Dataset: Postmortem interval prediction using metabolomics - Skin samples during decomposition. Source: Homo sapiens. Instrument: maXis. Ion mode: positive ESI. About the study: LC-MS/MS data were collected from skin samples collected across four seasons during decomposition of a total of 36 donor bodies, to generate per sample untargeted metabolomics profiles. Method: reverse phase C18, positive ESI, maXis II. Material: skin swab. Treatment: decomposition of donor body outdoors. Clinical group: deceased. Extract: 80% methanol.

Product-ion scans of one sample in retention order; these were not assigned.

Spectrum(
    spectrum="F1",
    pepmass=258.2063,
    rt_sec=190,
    mz_array=[258.2024, 199.1327, 200.1385, 223.1205, 221.1123, 109.0646, 101.0580, 95.0830, 200.0972, 201.1373],
    intensity_array=[999, 741, 291, 104, 97, 78, 77, 75, 75, 75]
)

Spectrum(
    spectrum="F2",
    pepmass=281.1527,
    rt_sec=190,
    mz_array=[107.0516, 187.1026, 133.0576, 265.2603, 161.0966, 279.1370, 158.9951, 212.9870, 143.0933, 113.0983],
    intensity_array=[999, 636, 500, 409, 400, 400, 388, 351, 338, 330]
)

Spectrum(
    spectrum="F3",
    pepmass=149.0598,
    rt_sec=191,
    mz_array=[149.0577, 105.0326],
    intensity_array=[999, 103]
)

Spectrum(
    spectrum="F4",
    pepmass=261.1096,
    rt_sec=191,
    mz_array=[261.1115, 183.1368, 225.1538, 99.0696, 243.1438, 85.0651, 204.0875, 227.1398, 221.0885, 227.1673],
    intensity_array=[999, 150, 61, 46, 45, 44, 44, 40, 38, 38]
)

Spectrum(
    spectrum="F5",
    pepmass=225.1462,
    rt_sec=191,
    mz_array=[225.1456, 207.1431, 209.1232, 133.1076, 105.0281, 149.0968, 167.0937, 121.0666, 153.1279, 109.1037],
    intensity_array=[999, 97, 83, 70, 56, 56, 53, 52, 50, 45]
)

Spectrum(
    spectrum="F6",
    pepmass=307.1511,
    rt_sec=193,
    mz_array=[307.1506, 305.1348, 234.9964, 135.1250, 193.1625, 234.9769, 287.1043, 177.0614, 289.1405, 291.1915],
    intensity_array=[999, 196, 56, 52, 51, 47, 46, 45, 44, 44]
)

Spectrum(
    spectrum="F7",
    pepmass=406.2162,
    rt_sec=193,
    mz_array=[406.2184, 134.0910, 233.1620, 373.2335, 189.1640, 89.0630, 239.1349, 183.1283, 265.1659, 236.0394],
    intensity_array=[999, 476, 388, 373, 342, 310, 310, 295, 285, 274]
)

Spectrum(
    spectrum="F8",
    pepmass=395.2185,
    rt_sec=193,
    mz_array=[233.0823, 393.1949, 307.1508, 321.1005, 149.0891, 320.0847, 295.1603, 89.0421, 337.0686, 337.1154],
    intensity_array=[999, 986, 610, 590, 577, 551, 525, 486, 480, 480]
)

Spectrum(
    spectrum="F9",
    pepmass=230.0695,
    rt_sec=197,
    mz_array=[105.0333, 215.0241, 230.0689, 197.0097, 150.0612, 149.0596, 163.0292, 212.0976, 178.9995, 160.9853],
    intensity_array=[999, 873, 798, 558, 515, 481, 345, 229, 220, 208]
)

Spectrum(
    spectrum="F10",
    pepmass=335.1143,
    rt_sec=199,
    mz_array=[230.0653, 285.0626, 215.0122, 105.0309, 149.0556, 160.9919, 207.0504, 335.1149, 225.0639, 220.0815],
    intensity_array=[999, 913, 534, 523, 440, 376, 372, 311, 301, 258]
)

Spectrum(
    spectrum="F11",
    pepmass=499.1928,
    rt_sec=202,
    mz_array=[233.0731, 497.2600, 233.0496, 273.1179, 267.0638, 289.1079, 459.1110, 195.0613, 185.0786, 296.1717],
    intensity_array=[999, 897, 740, 662, 656, 638, 523, 505, 451, 421]
)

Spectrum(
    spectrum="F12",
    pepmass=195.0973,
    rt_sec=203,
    mz_array=[195.0945, 110.0732, 150.0934, 122.0695],
    intensity_array=[999, 142, 88, 59]
)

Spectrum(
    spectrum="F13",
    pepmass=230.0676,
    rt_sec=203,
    mz_array=[179.0102, 193.1632, 145.0141, 211.1240, 213.1069, 212.1807, 189.1208, 109.0609, 212.0969, 149.0614],
    intensity_array=[999, 966, 860, 816, 752, 677, 623, 580, 559, 483]
)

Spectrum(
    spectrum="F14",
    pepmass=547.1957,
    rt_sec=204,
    mz_array=[337.1054, 338.1044, 233.0779, 335.1900, 337.1605, 337.0334, 339.1101, 267.1557, 235.1326, 337.1931],
    intensity_array=[999, 149, 146, 40, 39, 38, 28, 19, 17, 14]
)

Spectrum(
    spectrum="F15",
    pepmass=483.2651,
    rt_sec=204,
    mz_array=[133.0829, 89.0612, 221.1245, 365.1178, 197.0088, 367.1211, 125.0935, 481.2305, 215.0224, 210.1056],
    intensity_array=[999, 449, 435, 408, 293, 287, 269, 266, 260, 245]
)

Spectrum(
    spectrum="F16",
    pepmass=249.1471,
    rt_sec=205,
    mz_array=[249.1440, 184.0066, 93.0704, 189.0941, 191.1054, 215.1419, 164.0778, 233.1215, 231.1038, 135.1139],
    intensity_array=[999, 47, 44, 44, 43, 42, 41, 38, 36, 35]
)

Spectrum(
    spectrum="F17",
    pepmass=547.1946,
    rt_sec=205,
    mz_array=[337.1039, 233.0776, 338.1062, 335.1909, 335.1593, 337.1744, 545.1707, 234.0774, 339.0807, 336.9984],
    intensity_array=[999, 152, 128, 20, 19, 18, 17, 17, 16, 16]
)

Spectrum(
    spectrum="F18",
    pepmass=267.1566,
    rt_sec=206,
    mz_array=[267.1538, 163.1557, 249.1494, 209.1100, 249.1137, 151.0802, 183.1001, 162.0961, 199.1288, 208.1249],
    intensity_array=[999, 83, 75, 72, 72, 70, 66, 64, 62, 61]
)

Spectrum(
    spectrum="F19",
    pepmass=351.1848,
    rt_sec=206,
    mz_array=[351.1873, 235.0961, 349.2082, 349.1623, 293.1389, 307.1420, 333.1889, 277.0974, 191.0704, 303.1367],
    intensity_array=[999, 280, 232, 132, 130, 77, 75, 66, 62, 62]
)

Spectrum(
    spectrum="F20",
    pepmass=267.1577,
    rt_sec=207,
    mz_array=[267.1547, 105.0391, 135.1260, 175.0803, 249.1418, 150.1039, 252.1333, 117.0901, 249.1847, 141.0523],
    intensity_array=[999, 113, 77, 77, 77, 71, 71, 69, 69, 63]
)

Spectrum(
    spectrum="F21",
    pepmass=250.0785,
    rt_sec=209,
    mz_array=[129.0469, 163.0274, 217.9030, 129.0054, 248.0882, 107.0834, 175.0520, 149.0636, 196.9899, 233.1092],
    intensity_array=[999, 676, 656, 646, 607, 568, 500, 460, 362, 362]
)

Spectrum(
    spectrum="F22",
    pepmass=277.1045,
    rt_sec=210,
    mz_array=[277.1084, 101.0637, 109.0662, 93.0722, 267.0716, 105.0310, 95.0451, 99.0854, 223.2445, 135.0427],
    intensity_array=[999, 61, 55, 54, 48, 46, 42, 42, 41, 40]
)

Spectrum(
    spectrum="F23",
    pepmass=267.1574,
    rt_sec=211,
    mz_array=[267.1557, 207.1132, 203.1049, 219.0916, 95.0877, 163.1055, 250.1258, 249.1432, 197.0712, 105.0375],
    intensity_array=[999, 60, 59, 56, 53, 52, 52, 50, 48, 48]
)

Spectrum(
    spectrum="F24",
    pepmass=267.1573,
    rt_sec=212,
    mz_array=[261.0446, 165.0945, 179.0367, 235.0880, 147.1140, 197.0862, 214.9949, 251.0727, 265.2418, 155.0232],
    intensity_array=[999, 908, 908, 908, 752, 752, 727, 701, 701, 623]
)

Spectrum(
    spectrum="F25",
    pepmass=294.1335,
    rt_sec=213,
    mz_array=[214.1503, 284.1723, 211.0919, 159.0883, 275.2100, 149.1085, 123.0782, 191.1468, 285.0159, 292.1114],
    intensity_array=[999, 989, 956, 946, 838, 795, 720, 720, 688, 688]
)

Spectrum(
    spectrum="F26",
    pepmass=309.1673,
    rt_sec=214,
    mz_array=[219.0820, 293.1807, 263.1149, 183.1054, 287.0096, 233.1489, 123.0495, 96.0880, 97.0937, 209.1557],
    intensity_array=[999, 936, 751, 560, 517, 503, 489, 453, 447, 411]
)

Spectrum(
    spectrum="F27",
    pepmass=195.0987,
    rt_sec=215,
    mz_array=[195.0954, 168.0436, 179.1352, 123.1118, 177.0527, 191.9552, 176.1248, 177.1256, 121.9699, 186.0360],
    intensity_array=[999, 105, 95, 77, 77, 69, 62, 57, 49, 49]
)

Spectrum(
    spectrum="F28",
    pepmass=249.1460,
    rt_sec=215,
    mz_array=[249.1453, 230.0713, 192.0489],
    intensity_array=[999, 90, 60]
)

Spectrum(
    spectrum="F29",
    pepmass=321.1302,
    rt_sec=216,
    mz_array=[321.1312, 319.1144, 319.1693, 303.1561, 123.0424, 141.0891, 177.0978, 221.0690, 183.0884, 285.1632],
    intensity_array=[999, 150, 130, 109, 102, 99, 94, 92, 81, 81]
)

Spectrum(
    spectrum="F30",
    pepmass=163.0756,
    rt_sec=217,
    mz_array=[163.0784, 105.0327, 102.0954, 139.9781, 105.0018],
    intensity_array=[999, 247, 91, 91, 68]
)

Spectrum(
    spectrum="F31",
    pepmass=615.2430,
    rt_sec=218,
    mz_array=[615.2393, 337.1108, 133.0838, 335.0929, 133.0688, 177.1118, 206.0721, 175.1096, 407.1694, 384.1825],
    intensity_array=[999, 55, 36, 31, 30, 28, 28, 27, 27, 26]
)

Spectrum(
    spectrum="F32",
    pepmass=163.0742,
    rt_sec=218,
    mz_array=[163.0715, 105.0371, 105.0090, 107.0721],
    intensity_array=[999, 227, 149, 115]
)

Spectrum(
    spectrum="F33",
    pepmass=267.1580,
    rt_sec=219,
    mz_array=[267.1548, 265.1165, 249.1514, 190.0823, 133.1006, 185.1321, 238.1190, 233.1686, 259.1216, 183.1033],
    intensity_array=[999, 164, 106, 83, 82, 81, 76, 75, 73, 72]
)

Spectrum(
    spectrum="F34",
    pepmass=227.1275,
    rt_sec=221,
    mz_array=[227.1236, 209.1132, 163.1156, 211.1064, 149.0562, 135.1196, 105.0393, 209.0799, 209.1552, 163.0866],
    intensity_array=[999, 141, 130, 127, 110, 104, 95, 92, 92, 88]
)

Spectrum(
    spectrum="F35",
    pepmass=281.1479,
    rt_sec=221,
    mz_array=[211.0700, 245.2332, 197.0613, 211.0974, 265.1574, 235.1591, 167.1416, 95.0404, 135.1210, 199.0340],
    intensity_array=[999, 838, 771, 669, 593, 550, 533, 525, 525, 508]
)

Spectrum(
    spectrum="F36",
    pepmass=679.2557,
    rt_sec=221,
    mz_array=[365.1358, 337.1036, 366.1364, 338.1125, 365.1874, 367.1451, 265.1402, 179.1102, 363.1735, 365.0561],
    intensity_array=[999, 551, 237, 69, 63, 53, 48, 46, 46, 40]
)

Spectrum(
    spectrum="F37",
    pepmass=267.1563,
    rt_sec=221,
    mz_array=[267.1536, 127.1092, 206.0854, 233.1158, 248.1272, 193.0903, 236.0946, 179.0009, 245.0520, 147.0689],
    intensity_array=[999, 111, 95, 86, 82, 69, 69, 67, 56, 54]
)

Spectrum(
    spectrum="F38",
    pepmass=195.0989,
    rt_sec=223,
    mz_array=[195.0977, 177.0817, 85.0676, 168.0944, 179.0109, 101.0649, 163.0425, 152.9565, 124.8302],
    intensity_array=[999, 23, 23, 22, 20, 20, 20, 19, 10]
)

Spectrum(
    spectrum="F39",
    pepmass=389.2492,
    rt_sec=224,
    mz_array=[389.2497, 217.0848, 387.2357, 333.1677, 191.0696, 233.0784, 235.0906, 214.0959, 340.1253, 369.1703],
    intensity_array=[999, 546, 206, 155, 146, 138, 113, 107, 106, 105]
)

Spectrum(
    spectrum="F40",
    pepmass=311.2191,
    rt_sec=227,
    mz_array=[293.2068, 311.2166, 209.1182, 309.1595, 309.2006, 127.1128, 275.1829, 166.1302, 193.1648, 277.2010],
    intensity_array=[999, 739, 617, 348, 323, 313, 285, 263, 250, 229]
)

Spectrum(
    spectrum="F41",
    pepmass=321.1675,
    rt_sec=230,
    mz_array=[319.1536, 208.9903, 133.1030, 243.1801, 243.1008, 154.0850, 204.0686, 206.0544, 176.0790, 301.1233],
    intensity_array=[999, 625, 473, 435, 419, 404, 404, 389, 381, 374]
)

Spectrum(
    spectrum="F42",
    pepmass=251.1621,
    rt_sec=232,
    mz_array=[251.1619, 249.1530, 191.0960, 237.0853, 193.0999, 205.0898, 174.1042, 135.1120, 167.1050, 99.0364],
    intensity_array=[999, 86, 81, 78, 66, 66, 63, 61, 57, 53]
)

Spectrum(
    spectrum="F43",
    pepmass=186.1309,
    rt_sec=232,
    mz_array=[163.1161, 105.0326, 144.1397, 162.9634, 167.1026, 165.1191, 181.1285, 135.0751, 97.1024, 164.1178],
    intensity_array=[999, 403, 386, 369, 358, 346, 301, 267, 261, 244]
)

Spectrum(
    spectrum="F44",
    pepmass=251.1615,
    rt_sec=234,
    mz_array=[251.1596, 167.0750, 157.0592, 217.1606, 151.0713, 233.1455, 233.1751, 163.1184],
    intensity_array=[999, 77, 63, 61, 58, 51, 45, 38]
)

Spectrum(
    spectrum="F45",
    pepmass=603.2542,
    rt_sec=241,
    mz_array=[365.1363, 261.1083, 366.1365, 262.1104, 363.1611, 367.2079, 367.1521, 366.0745, 261.0621, 243.0587],
    intensity_array=[999, 236, 200, 47, 40, 37, 25, 19, 19, 18]
)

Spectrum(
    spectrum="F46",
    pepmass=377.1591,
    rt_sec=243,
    mz_array=[258.1008, 295.0827, 313.0950, 178.9992, 197.0124, 160.9890, 105.0344, 215.0171, 149.0607, 259.1136],
    intensity_array=[999, 292, 167, 158, 143, 132, 96, 92, 70, 70]
)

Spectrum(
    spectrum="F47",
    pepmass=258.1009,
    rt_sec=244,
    mz_array=[258.0986, 163.0766, 215.0217, 105.0350, 164.0778, 160.9914, 197.0124, 240.1220, 255.0455, 209.0625],
    intensity_array=[999, 970, 501, 438, 396, 366, 300, 196, 145, 128]
)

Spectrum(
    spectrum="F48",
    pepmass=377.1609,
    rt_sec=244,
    mz_array=[258.0995, 105.0359, 215.0209, 105.0129, 295.0821, 313.0971, 209.0732, 251.1138, 274.0992, 375.1861],
    intensity_array=[999, 373, 310, 215, 205, 205, 201, 175, 147, 147]
)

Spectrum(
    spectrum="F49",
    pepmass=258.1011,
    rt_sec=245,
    mz_array=[215.0247, 258.1023, 164.0755, 105.0356, 197.0160, 163.0712, 240.1337, 160.9878, 117.0919, 196.9853],
    intensity_array=[999, 834, 737, 623, 562, 463, 437, 422, 414, 356]
)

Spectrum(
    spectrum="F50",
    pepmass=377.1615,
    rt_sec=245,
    mz_array=[258.0969, 197.0137, 313.1025, 295.0892, 160.9888, 179.0059, 375.1875, 215.0221, 105.0370, 191.0524],
    intensity_array=[999, 452, 410, 386, 308, 269, 265, 221, 202, 178]
)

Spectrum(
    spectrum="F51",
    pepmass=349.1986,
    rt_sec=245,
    mz_array=[349.1967, 347.1839, 163.0755, 347.1396, 119.0728, 333.2027, 183.0926, 325.3556, 231.0450, 211.0700],
    intensity_array=[999, 115, 105, 96, 91, 80, 74, 74, 72, 67]
)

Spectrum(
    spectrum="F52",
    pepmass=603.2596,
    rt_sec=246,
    mz_array=[365.1361, 261.1076, 366.1383, 367.1255, 262.1092, 365.0353, 365.1880, 363.1621, 366.0880, 364.1715],
    intensity_array=[999, 414, 260, 57, 53, 47, 47, 34, 23, 22]
)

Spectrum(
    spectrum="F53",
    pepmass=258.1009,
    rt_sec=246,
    mz_array=[215.0215, 197.0064, 258.0984, 164.0768, 163.0768, 105.0337, 240.1353, 160.9914, 239.1343, 179.0043],
    intensity_array=[999, 975, 810, 718, 605, 500, 475, 391, 295, 277]
)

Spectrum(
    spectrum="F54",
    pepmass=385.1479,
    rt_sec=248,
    mz_array=[212.9753, 93.0753, 259.1464, 311.0629, 367.2495, 235.1246, 179.0659, 209.1442, 385.1503, 254.0009],
    intensity_array=[999, 794, 651, 642, 598, 589, 580, 571, 562, 518]
)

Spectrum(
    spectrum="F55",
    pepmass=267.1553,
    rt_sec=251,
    mz_array=[267.1543, 81.0223, 100.0815, 205.0947, 97.1028, 249.1587, 247.0872, 207.1417, 167.0721, 253.0797],
    intensity_array=[999, 69, 58, 58, 55, 54, 51, 49, 48, 46]
)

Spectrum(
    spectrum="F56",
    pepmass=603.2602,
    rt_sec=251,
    mz_array=[365.1381, 261.1098, 366.1395, 259.0914, 367.1328, 365.0509, 262.1100, 260.0784, 333.1752, 259.0650],
    intensity_array=[999, 303, 203, 116, 84, 48, 37, 35, 30, 27]
)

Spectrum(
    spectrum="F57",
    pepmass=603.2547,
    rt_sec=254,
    mz_array=[365.1351, 261.1108, 366.1393, 367.1459, 366.0792, 275.0922, 261.0605, 243.0986, 365.1915, 353.2276],
    intensity_array=[999, 354, 344, 78, 74, 63, 58, 57, 48, 43]
)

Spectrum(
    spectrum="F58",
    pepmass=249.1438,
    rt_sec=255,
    mz_array=[169.1243, 185.1304, 173.1055, 197.0042],
    intensity_array=[999, 955, 777, 777]
)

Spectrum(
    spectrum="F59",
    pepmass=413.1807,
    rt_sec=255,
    mz_array=[149.0586, 307.1117, 89.0624, 203.0884, 247.1227, 149.0260, 175.1105, 117.0673, 235.1287, 193.0886],
    intensity_array=[999, 575, 342, 337, 327, 274, 265, 262, 238, 221]
)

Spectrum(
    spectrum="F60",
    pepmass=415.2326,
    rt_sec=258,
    mz_array=[261.1106, 259.0921, 125.0945, 261.0621, 97.0969, 262.1107, 149.0536, 228.1287, 263.1315, 91.0550],
    intensity_array=[999, 320, 219, 191, 173, 168, 126, 122, 119, 106]
)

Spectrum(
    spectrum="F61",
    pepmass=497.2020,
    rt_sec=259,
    mz_array=[261.1095, 497.1995, 259.0950, 262.1131, 260.0948, 377.1571, 495.3136, 437.1531, 495.1782, 495.2772],
    intensity_array=[999, 297, 206, 136, 74, 73, 56, 56, 42, 37]
)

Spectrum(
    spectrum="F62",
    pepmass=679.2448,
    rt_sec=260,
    mz_array=[365.1330, 337.1048, 366.1461, 338.0996, 337.0382, 471.1964, 367.1428, 367.1183, 677.3599, 366.1084],
    intensity_array=[999, 714, 294, 149, 133, 118, 84, 82, 77, 64]
)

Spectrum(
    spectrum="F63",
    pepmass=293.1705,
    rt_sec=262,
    mz_array=[293.1689, 235.1253, 277.2202, 217.1180, 291.2001, 135.0989, 167.1411, 93.0656, 177.1607, 271.0356],
    intensity_array=[999, 295, 274, 177, 172, 169, 158, 153, 153, 153]
)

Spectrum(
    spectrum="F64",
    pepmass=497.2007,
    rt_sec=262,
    mz_array=[261.1100, 497.1947, 262.1171, 437.1809, 259.0953, 125.1006, 495.2014, 262.0700, 438.1861, 260.1021],
    intensity_array=[999, 364, 137, 89, 64, 59, 55, 51, 51, 50]
)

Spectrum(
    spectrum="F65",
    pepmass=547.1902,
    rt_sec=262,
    mz_array=[337.1061, 338.1065, 233.0770, 261.1101, 339.1116, 307.1340, 167.1045, 305.1439, 335.1842, 335.1377],
    intensity_array=[999, 216, 119, 62, 47, 45, 43, 36, 36, 35]
)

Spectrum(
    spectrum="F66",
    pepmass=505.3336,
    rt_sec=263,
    mz_array=[505.3297, 261.1117, 267.1541, 503.2589, 262.1192, 265.1446, 471.2617, 233.0750, 469.2814, 323.1965],
    intensity_array=[999, 131, 100, 70, 47, 41, 39, 37, 34, 33]
)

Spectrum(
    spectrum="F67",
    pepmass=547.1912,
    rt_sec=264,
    mz_array=[337.1045, 233.0830, 338.1060, 261.1086, 545.2712, 339.1056, 307.1817, 233.0435, 191.1345, 545.3062],
    intensity_array=[999, 155, 147, 83, 57, 55, 54, 52, 41, 38]
)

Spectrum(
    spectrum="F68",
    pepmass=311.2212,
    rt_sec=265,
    mz_array=[293.2142, 293.1904, 295.1937, 309.2047, 294.2117, 161.1312, 209.1428, 95.0645, 177.1062, 113.0638],
    intensity_array=[999, 952, 633, 606, 510, 372, 361, 356, 356, 351]
)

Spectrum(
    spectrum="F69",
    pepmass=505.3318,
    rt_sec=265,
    mz_array=[505.3356, 503.2793, 261.1090, 301.1574, 233.0866, 265.1406, 267.1545, 503.2047, 315.1615, 111.0785],
    intensity_array=[999, 165, 157, 106, 98, 78, 59, 52, 51, 49]
)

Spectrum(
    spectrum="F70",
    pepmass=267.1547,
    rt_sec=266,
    mz_array=[267.1541, 125.0607, 235.0918, 163.1138, 95.0856, 81.0690, 223.1386, 251.1608, 100.0810, 176.9855],
    intensity_array=[999, 143, 131, 123, 121, 119, 119, 109, 101, 101]
)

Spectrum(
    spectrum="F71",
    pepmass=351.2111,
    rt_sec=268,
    mz_array=[349.1831, 349.1502, 349.2450, 333.1169, 299.1745, 190.0970, 333.2729, 316.1856, 222.0891, 251.1012],
    intensity_array=[999, 660, 493, 382, 370, 339, 333, 327, 314, 308]
)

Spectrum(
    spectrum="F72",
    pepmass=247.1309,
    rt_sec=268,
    mz_array=[173.0926, 137.1318, 113.0553, 179.1080, 124.0928],
    intensity_array=[999, 889, 856, 793, 745]
)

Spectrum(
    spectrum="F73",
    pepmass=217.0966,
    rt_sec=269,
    mz_array=[177.1327, 202.0010, 199.0985, 215.0264, 113.9671],
    intensity_array=[999, 999, 913, 723, 706]
)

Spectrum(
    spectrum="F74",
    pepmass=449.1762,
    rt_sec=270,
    mz_array=[449.1777, 333.0961, 447.2564, 227.1320, 259.1444, 429.2533, 334.1049, 447.2273, 261.1131, 333.0536],
    intensity_array=[999, 141, 44, 44, 42, 42, 38, 36, 30, 29]
)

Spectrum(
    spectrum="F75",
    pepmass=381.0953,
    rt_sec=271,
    mz_array=[381.0944, 233.0774, 379.2109, 379.1718, 371.1674, 321.2228, 334.2114, 191.1088, 199.1327, 268.0233],
    intensity_array=[999, 329, 249, 240, 128, 127, 127, 124, 116, 89]
)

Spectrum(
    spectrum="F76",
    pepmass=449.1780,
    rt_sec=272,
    mz_array=[449.1786, 447.2299, 333.0982, 233.0815, 261.1088, 227.1167, 259.1547, 229.0627, 239.1203, 431.2255],
    intensity_array=[999, 100, 96, 60, 59, 50, 47, 36, 34, 33]
)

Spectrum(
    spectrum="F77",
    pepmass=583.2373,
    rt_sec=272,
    mz_array=[583.2305, 523.2043, 463.1897, 403.1620, 524.2139, 343.1478, 581.3384, 580.3527, 464.1909, 581.2916],
    intensity_array=[999, 232, 183, 107, 101, 84, 64, 57, 45, 44]
)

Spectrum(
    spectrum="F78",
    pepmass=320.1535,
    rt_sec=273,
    mz_array=[320.1536, 197.1154, 164.0586, 261.1021, 204.0523, 197.0685, 149.0637, 250.0637, 209.0505, 172.1280],
    intensity_array=[999, 299, 195, 167, 153, 144, 126, 112, 102, 100]
)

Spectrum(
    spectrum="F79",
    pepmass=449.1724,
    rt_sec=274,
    mz_array=[429.2553, 447.2376, 229.0619, 429.2167, 411.2285, 241.1347, 245.1349, 430.2522, 433.2642, 227.1234],
    intensity_array=[999, 814, 486, 471, 434, 422, 422, 407, 392, 373]
)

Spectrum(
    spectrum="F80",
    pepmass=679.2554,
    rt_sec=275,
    mz_array=[365.1336, 353.0966, 337.1071, 338.1049, 366.1406, 366.1082, 366.2337, 83.0502, 149.0379, 456.3212],
    intensity_array=[999, 603, 427, 207, 145, 75, 45, 43, 43, 43]
)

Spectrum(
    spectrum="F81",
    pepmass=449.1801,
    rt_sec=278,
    mz_array=[449.1775, 447.2393, 447.2729, 307.0284, 245.1423, 233.0793, 347.2108, 209.0833, 247.0725, 225.1071],
    intensity_array=[999, 469, 295, 165, 163, 153, 142, 140, 138, 136]
)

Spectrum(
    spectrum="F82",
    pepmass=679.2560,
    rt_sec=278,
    mz_array=[365.1316, 337.1047, 353.0975, 366.1368, 338.1075, 243.1068, 335.1873, 365.0628, 333.1722, 235.1508],
    intensity_array=[999, 657, 226, 222, 166, 53, 44, 42, 42, 38]
)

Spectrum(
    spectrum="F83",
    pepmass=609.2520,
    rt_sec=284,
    mz_array=[609.2562, 549.2082, 337.1011, 227.1463, 607.3293, 351.1695, 429.1467, 607.4296, 261.1001, 293.1650],
    intensity_array=[999, 228, 177, 158, 110, 89, 83, 76, 74, 72]
)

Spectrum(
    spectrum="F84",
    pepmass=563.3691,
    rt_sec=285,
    mz_array=[563.3667, 561.3441, 561.3035, 323.1865, 337.0966, 353.0987, 261.1102, 326.1960, 233.0796, 307.1892],
    intensity_array=[999, 200, 165, 135, 110, 110, 107, 97, 95, 74]
)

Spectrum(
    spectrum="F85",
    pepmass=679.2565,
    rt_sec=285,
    mz_array=[365.1360, 337.1030, 366.1408, 338.1038, 335.2094, 335.1945, 365.0475, 337.0237, 367.1041, 367.1932],
    intensity_array=[999, 389, 178, 87, 53, 47, 41, 41, 38, 34]
)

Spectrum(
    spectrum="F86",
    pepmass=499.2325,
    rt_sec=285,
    mz_array=[261.1098, 262.1115, 337.0982, 172.0906, 497.2650, 169.1021, 243.1309, 291.1210, 152.0414, 113.0915],
    intensity_array=[999, 181, 123, 78, 73, 72, 72, 72, 68, 67]
)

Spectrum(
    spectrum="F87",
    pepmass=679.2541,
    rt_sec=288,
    mz_array=[365.1377, 337.1031, 366.1407, 338.1052, 353.1838, 367.1838, 337.0435, 392.0255, 193.1221, 333.1706],
    intensity_array=[999, 501, 228, 109, 59, 51, 44, 38, 35, 34]
)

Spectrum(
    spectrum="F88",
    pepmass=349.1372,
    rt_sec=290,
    mz_array=[347.1460, 347.1906, 149.0604, 331.1960, 105.0389, 237.0933, 332.1513, 105.9955, 119.0312, 223.0940],
    intensity_array=[999, 894, 490, 384, 355, 327, 317, 298, 293, 283]
)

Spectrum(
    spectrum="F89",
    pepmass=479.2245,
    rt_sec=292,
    mz_array=[233.0786, 234.0713, 477.2739, 269.1264, 233.0413, 267.1547, 477.2120, 269.0624, 263.1021, 233.0095],
    intensity_array=[999, 180, 131, 119, 87, 75, 67, 56, 39, 36]
)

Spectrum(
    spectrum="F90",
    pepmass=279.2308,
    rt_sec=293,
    mz_array=[279.2276, 153.1263, 277.1764, 261.2216, 109.1008, 127.1164, 163.1533, 196.1388, 119.0805, 145.1236],
    intensity_array=[999, 205, 185, 168, 148, 141, 137, 135, 111, 111]
)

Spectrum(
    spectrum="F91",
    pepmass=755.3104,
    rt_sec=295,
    mz_array=[755.3096, 695.2964, 253.1605, 696.2914, 635.2772, 455.1984, 167.0872, 576.2643, 195.1214, 515.2289],
    intensity_array=[999, 276, 237, 112, 97, 61, 56, 56, 50, 48]
)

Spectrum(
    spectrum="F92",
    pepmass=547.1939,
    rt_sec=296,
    mz_array=[337.1058, 233.0736, 338.1119, 335.0899, 545.3074, 335.2231, 335.0277, 234.0784, 337.2444, 340.1961],
    intensity_array=[999, 262, 226, 180, 94, 54, 47, 46, 45, 43]
)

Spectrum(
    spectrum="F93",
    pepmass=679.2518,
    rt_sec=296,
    mz_array=[365.1368, 337.1051, 366.1359, 338.0976, 367.1450, 335.0856, 243.1049, 367.1937, 209.1203, 93.0601],
    intensity_array=[999, 348, 272, 60, 56, 47, 43, 35, 33, 32]
)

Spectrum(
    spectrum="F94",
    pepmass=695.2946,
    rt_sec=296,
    mz_array=[695.2916, 635.2750, 515.2057, 379.2123, 395.1826, 253.1414, 576.2313, 355.2713, 366.1381, 253.1680],
    intensity_array=[999, 389, 144, 126, 126, 117, 101, 99, 98, 92]
)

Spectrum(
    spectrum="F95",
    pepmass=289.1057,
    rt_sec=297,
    mz_array=[227.1735, 139.0741, 167.1068, 173.0735, 147.0064, 176.0591, 169.0961, 215.0851, 191.0418, 249.1388],
    intensity_array=[999, 772, 733, 719, 679, 679, 652, 599, 559, 559]
)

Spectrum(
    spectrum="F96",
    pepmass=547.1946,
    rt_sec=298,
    mz_array=[337.1050, 338.1068, 233.0759, 545.3321, 307.1783, 545.2610, 335.0818, 339.1336, 261.0948, 234.0677],
    intensity_array=[999, 289, 163, 91, 73, 73, 71, 60, 47, 42]
)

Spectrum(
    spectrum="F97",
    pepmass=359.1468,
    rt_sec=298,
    mz_array=[359.1423, 163.0743, 163.0316, 323.2229, 235.1426, 229.0791, 209.0918, 223.0959, 190.0812, 173.0780],
    intensity_array=[999, 471, 334, 331, 199, 191, 166, 158, 143, 140]
)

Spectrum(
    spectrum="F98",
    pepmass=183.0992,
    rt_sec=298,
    mz_array=[165.0946, 141.9580, 167.1164, 123.0809, 97.9637],
    intensity_array=[999, 628, 609, 533, 514]
)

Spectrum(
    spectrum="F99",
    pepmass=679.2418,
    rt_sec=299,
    mz_array=[337.1017, 365.1362, 366.1426, 338.1106, 367.1296, 351.1897, 425.2555, 337.1543, 337.0005, 335.1762],
    intensity_array=[999, 988, 243, 134, 70, 57, 49, 45, 44, 42]
)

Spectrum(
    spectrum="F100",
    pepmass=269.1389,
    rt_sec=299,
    mz_array=[267.1479, 251.1586, 251.1980, 99.0806, 239.1639, 217.1273, 252.2097, 205.1463, 251.1311, 211.1869],
    intensity_array=[999, 528, 509, 471, 471, 443, 443, 377, 377, 358]
)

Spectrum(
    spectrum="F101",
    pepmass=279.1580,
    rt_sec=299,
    mz_array=[261.1789, 261.2164, 277.2164, 219.1089, 91.0318, 145.0973, 195.1422, 277.1888, 177.1292, 195.1070],
    intensity_array=[999, 558, 551, 539, 472, 459, 435, 429, 404, 392]
)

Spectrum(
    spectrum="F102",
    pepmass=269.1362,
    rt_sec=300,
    mz_array=[269.1348, 267.1662, 214.0976, 250.2424, 197.1217, 237.0665, 109.0707, 247.0156, 197.0543, 209.1426],
    intensity_array=[999, 219, 78, 76, 67, 61, 60, 60, 59, 57]
)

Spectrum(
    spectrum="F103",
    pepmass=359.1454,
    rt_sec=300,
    mz_array=[359.1445, 163.0766, 163.0544, 156.0986, 243.0956, 341.2346, 125.0969, 357.1306, 125.0447, 237.1409],
    intensity_array=[999, 332, 265, 119, 115, 103, 102, 100, 93, 89]
)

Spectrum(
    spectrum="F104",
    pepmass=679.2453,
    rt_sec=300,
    mz_array=[365.1349, 337.1006, 366.1451, 338.1094, 107.0747, 307.1031, 196.1029, 172.1037, 369.1792, 677.3674],
    intensity_array=[999, 423, 175, 68, 34, 32, 28, 26, 26, 26]
)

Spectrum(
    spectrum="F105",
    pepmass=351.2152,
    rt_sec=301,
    mz_array=[351.2119, 349.1555, 333.2253, 177.1327, 149.0171, 349.2057, 124.0739, 203.1693, 231.0917, 109.0627],
    intensity_array=[999, 321, 254, 246, 210, 166, 150, 150, 145, 142]
)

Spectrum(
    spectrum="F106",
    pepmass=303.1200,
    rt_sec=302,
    mz_array=[303.1164, 163.0723, 106.0331, 169.0804, 270.9533, 213.1542, 163.0409, 105.0328, 181.0552, 242.1930],
    intensity_array=[999, 144, 122, 110, 107, 102, 98, 97, 88, 83]
)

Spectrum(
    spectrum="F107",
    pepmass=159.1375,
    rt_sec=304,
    mz_array=[159.1345, 89.0619, 103.0742, 104.0554, 139.1118, 90.0630, 103.0300, 95.0821, 117.0879, 149.0065],
    intensity_array=[999, 859, 672, 142, 135, 130, 122, 117, 97, 35]
)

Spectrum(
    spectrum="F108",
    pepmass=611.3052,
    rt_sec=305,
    mz_array=[611.3122, 365.1369, 261.1053, 366.1305, 369.0945, 609.2943, 608.3666, 267.1546, 217.0526, 365.0815],
    intensity_array=[999, 469, 362, 354, 345, 345, 303, 298, 289, 275]
)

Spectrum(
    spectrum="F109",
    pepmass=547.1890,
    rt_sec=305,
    mz_array=[337.1014, 338.1053, 545.3465, 303.1154, 233.0533, 233.0778, 307.1926, 229.1483, 234.0765, 337.0121],
    intensity_array=[999, 123, 94, 93, 80, 76, 73, 73, 63, 62]
)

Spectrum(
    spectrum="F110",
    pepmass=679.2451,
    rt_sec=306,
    mz_array=[365.1353, 337.1018, 366.1367, 369.0975, 338.1028, 217.0424, 677.3422, 367.1443, 363.2185, 337.2493],
    intensity_array=[999, 607, 200, 151, 82, 65, 55, 47, 40, 35]
)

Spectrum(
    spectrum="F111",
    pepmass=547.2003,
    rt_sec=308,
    mz_array=[337.1023, 338.1062, 233.0771, 545.3453, 339.1139, 261.1057, 545.2821, 234.0877, 337.0322, 545.2451],
    intensity_array=[999, 237, 204, 139, 89, 77, 55, 50, 47, 35]
)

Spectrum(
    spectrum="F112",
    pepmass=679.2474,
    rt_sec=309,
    mz_array=[365.1349, 337.1060, 338.1099, 366.1453, 366.1077, 335.2117, 677.4446, 677.4157, 677.3566, 335.2337],
    intensity_array=[999, 490, 153, 151, 83, 63, 51, 49, 47, 43]
)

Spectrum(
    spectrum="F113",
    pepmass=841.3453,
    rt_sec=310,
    mz_array=[841.3577, 781.3282, 601.2703, 721.2997, 782.3339, 311.1269, 661.2750, 782.3000, 481.2129, 722.2848],
    intensity_array=[999, 183, 114, 105, 82, 79, 78, 73, 65, 64]
)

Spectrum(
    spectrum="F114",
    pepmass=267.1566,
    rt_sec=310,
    mz_array=[249.1272, 243.0275, 95.0784, 97.1073, 135.0995, 121.0683, 141.0489, 225.1283, 265.2403, 251.1722],
    intensity_array=[999, 948, 914, 897, 830, 779, 762, 745, 711, 694]
)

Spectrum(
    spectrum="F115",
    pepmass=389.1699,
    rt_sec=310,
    mz_array=[389.1672, 359.1494, 341.1256, 387.1772, 387.2209, 201.1369, 311.1280, 85.0678, 313.1568, 172.9391],
    intensity_array=[999, 397, 232, 179, 173, 170, 160, 146, 133, 128]
)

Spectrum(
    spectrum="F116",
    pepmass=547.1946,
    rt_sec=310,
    mz_array=[337.1029, 233.0813, 338.1086, 261.1097, 545.3403, 335.2189, 529.3002, 233.0493, 339.1037, 338.2196],
    intensity_array=[999, 317, 257, 132, 123, 107, 74, 73, 72, 69]
)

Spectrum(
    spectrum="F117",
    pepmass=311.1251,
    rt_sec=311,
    mz_array=[311.1223, 277.2254, 309.1606, 295.2173, 142.9359, 255.1435, 83.0851, 292.1802, 295.1923, 293.1480],
    intensity_array=[999, 195, 194, 192, 171, 136, 113, 108, 107, 101]
)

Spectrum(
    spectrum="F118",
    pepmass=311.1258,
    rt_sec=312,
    mz_array=[311.1285, 295.2212, 277.2173, 189.1153, 309.2109, 195.1383, 183.1376, 101.0830, 199.0756, 293.2105],
    intensity_array=[999, 812, 367, 256, 230, 199, 189, 178, 178, 173]
)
